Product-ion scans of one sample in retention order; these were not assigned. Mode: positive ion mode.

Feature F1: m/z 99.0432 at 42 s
strong (>30%): 99.044
medium (5-30%): 96.532

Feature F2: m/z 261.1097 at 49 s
strong (>30%): 200.130 246.135 261.111
medium (5-30%): 84.080 86.095 88.038 98.095 128.109 131.058 132.104 141.958 144.100 182.118 190.071 191.021 210.111 218.137 228.124

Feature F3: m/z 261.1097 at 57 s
strong (>30%): 200.129 246.136 261.107
medium (5-30%): 86.097 87.030 88.038 100.038 131.057 132.078 173.016 174.115 182.125 190.040 190.070 198.955 218.135 224.058 228.131

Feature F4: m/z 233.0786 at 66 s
strong (>30%): 84.959 233.080
medium (5-30%): 76.057 77.038 100.988 132.084 143.996 144.956 162.965 163.027 167.072 177.010 181.043 183.022 197.019 203.090 204.123 211.014

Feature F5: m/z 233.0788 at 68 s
strong (>30%): 84.960 233.080
medium (5-30%): 95.084 109.068 116.960 134.901 144.958 158.160 163.053 178.998 190.964 192.995 198.015 204.933 211.074 215.023
weak (<5%): 81.032 162.004

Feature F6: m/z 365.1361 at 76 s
strong (>30%): 365.139
medium (5-30%): 189.069
weak (<5%): 96.043 126.064 128.052 156.083 160.047 161.097 163.073 170.035 197.078 231.035 233.082 234.995 304.078 305.226 318.939 323.091

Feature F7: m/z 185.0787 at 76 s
strong (>30%): 84.959
medium (5-30%): 97.965 98.974 102.968 106.041 112.028 113.964 118.034 121.095 126.069 126.970 128.951 130.887 131.982 142.962 159.972 162.009 168.984

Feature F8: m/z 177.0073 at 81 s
strong (>30%): 84.959 131.000 149.012 167.019 177.007
medium (5-30%): 75.043 86.978 88.951 91.052 98.978 100.930 105.033 112.965 117.936 141.050 146.976 158.971 162.098

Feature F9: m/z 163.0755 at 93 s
strong (>30%): 84.959 105.034 163.073
medium (5-30%): 86.966 95.051 100.934 100.965 101.020 102.970 106.035 118.945 118.964 129.052 132.007 133.028 137.031
weak (<5%): 136.072 145.019

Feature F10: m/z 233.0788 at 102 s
strong (>30%): 233.081
medium (5-30%): 84.959 102.947 105.034 113.963 125.988 132.029 144.958 160.989 162.968 173.042 174.992 183.967 211.974
weak (<5%): 100.974 118.943 146.998 192.999

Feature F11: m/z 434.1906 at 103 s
strong (>30%): 434.187
medium (5-30%): 103.032 112.041 112.113 127.088 169.098 180.951 183.115 199.027 201.068 202.071 228.920 244.183 272.143 290.950 309.206 337.107 362.928

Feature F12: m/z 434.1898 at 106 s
strong (>30%): 434.193
medium (5-30%): 84.082 127.086 139.082 152.018 169.094 179.987 196.139 201.070 233.077 257.193 273.248 288.941 318.140 323.165 351.138 416.179 417.232

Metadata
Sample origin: Homo sapiens
Instrument: maXis
Preparation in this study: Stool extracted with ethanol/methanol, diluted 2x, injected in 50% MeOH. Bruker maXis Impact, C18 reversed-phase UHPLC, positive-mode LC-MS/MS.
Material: stool
Treatment: antibiotic use within <1 week
Extract: 90% EtOH
Clinical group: vaginal birth
Dataset: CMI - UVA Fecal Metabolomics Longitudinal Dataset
